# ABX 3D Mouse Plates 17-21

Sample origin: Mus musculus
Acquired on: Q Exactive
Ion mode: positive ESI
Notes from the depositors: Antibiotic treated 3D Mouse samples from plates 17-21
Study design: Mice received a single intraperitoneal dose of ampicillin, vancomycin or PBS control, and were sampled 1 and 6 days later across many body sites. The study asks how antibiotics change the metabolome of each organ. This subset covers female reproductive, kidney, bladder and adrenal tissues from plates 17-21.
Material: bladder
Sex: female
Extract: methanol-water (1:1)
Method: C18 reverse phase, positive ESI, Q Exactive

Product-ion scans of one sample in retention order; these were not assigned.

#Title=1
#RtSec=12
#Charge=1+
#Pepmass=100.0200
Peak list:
57.935 ... 56
58.933 ... 31
58.954 ... 72
58.998 ... 683
59.941 ... 84
59.999 ... 48
72.937 ... 44
77.008 ... 428
82.014 ... 999
83.014 ... 36
88.004 ... 34
95.019 ... 74

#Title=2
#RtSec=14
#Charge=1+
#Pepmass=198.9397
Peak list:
62.988 ... 126
70.065 ... 236
130.035 ... 150
131.035 ... 183
172.057 ... 229
173.041 ... 209
181.979 ... 999
189.841 ... 220
190.988 ... 897

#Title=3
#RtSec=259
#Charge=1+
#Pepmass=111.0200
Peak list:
55.935 ... 117
69.934 ... 297
70.942 ... 393
70.958 ... 978
77.999 ... 79
87.004 ... 640
88.004 ... 999
88.952 ... 163
88.968 ... 327
89.002 ... 182
90.948 ... 31
96.009 ... 38
97.009 ... 500
98.007 ... 98
106.979 ... 36

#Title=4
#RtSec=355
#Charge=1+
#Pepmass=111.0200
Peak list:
69.934 ... 58
70.942 ... 178
70.958 ... 141
72.937 ... 47
77.999 ... 153
87.004 ... 999
88.004 ... 363
88.952 ... 62
88.968 ... 55
89.002 ... 64
90.948 ... 33
96.009 ... 86
97.009 ... 163

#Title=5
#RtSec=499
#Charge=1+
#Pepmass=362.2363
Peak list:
50.120 ... 66
56.800 ... 51
63.502 ... 63
68.894 ... 59
92.827 ... 60
172.248 ... 79
186.293 ... 63
321.209 ... 530
339.221 ... 999

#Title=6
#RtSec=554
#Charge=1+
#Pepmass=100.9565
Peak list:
59.061 ... 736
59.931 ... 100
60.045 ... 999

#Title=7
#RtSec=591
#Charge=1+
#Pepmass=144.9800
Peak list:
62.929 ... 170
103.955 ... 114
121.966 ... 999
144.982 ... 48

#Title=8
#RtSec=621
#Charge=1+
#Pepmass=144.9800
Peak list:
62.929 ... 190
103.955 ... 116
121.966 ... 999
144.982 ... 49

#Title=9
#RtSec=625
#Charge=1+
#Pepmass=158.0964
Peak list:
90.977 ... 253
102.091 ... 58
117.959 ... 58
148.148 ... 45
158.096 ... 999

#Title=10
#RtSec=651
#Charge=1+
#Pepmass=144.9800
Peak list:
62.929 ... 217
103.955 ... 114
121.966 ... 999
144.982 ... 47

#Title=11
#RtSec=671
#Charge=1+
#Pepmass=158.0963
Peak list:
87.917 ... 49
90.977 ... 458
96.903 ... 47
102.091 ... 58
158.096 ... 999

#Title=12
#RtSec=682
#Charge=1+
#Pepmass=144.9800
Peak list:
62.929 ... 225
103.955 ... 127
121.966 ... 999
144.982 ... 49
